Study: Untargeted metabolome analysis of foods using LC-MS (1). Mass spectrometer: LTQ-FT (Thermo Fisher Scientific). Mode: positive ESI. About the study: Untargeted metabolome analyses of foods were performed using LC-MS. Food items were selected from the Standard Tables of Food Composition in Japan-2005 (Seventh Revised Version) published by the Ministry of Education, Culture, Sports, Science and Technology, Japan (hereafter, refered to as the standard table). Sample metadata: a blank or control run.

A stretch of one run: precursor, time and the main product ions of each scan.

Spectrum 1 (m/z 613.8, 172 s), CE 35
380.6  100, 249.7  34

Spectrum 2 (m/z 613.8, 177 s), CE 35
158.9  100

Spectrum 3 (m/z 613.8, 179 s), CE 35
207.0  65, 178.9  54,
165.4  100

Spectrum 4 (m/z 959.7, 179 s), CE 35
688.3  100

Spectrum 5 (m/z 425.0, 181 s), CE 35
369.9  23, 118.7  100

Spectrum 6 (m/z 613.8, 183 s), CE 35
172.5  100

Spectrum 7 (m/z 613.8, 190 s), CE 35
359.1  100, 268.9  46

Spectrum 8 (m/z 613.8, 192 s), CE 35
420.6  100, 376.6  82

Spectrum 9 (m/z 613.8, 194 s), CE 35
274.2  100

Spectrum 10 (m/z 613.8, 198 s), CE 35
523.1  38, 518.2  71,
342.7  100

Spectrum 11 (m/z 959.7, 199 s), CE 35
918.0  100, 825.1  62

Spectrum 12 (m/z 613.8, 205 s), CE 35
452.8  48, 367.0  100

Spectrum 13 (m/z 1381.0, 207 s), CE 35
805.8  100

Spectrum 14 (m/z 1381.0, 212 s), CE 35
1344.1  50, 1202.1  53,
1055.1  56, 1047.7  37,
419.8  100

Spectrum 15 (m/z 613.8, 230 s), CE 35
364.0  100

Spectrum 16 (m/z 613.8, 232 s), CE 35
444.8  15, 246.5  100

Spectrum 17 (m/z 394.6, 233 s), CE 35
391.8  73, 304.9  100

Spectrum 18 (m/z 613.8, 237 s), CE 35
320.5  100, 185.2  80

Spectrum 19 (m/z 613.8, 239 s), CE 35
410.6  100

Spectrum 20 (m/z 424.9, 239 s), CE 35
223.6  100

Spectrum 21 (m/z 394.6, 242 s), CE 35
352.3  34, 308.7  100

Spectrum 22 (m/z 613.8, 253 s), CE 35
172.9  100

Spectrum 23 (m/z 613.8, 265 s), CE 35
169.6  100

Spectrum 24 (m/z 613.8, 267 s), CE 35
377.3  100

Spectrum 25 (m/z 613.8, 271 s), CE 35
408.6  100

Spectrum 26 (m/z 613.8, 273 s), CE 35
283.1  100

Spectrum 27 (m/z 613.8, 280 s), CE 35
210.2  100

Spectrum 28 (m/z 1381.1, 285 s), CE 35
1015.8  100

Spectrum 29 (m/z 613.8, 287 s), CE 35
498.3  100

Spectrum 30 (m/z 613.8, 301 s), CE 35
372.0  29, 321.1  26,
291.2  50, 247.8  100
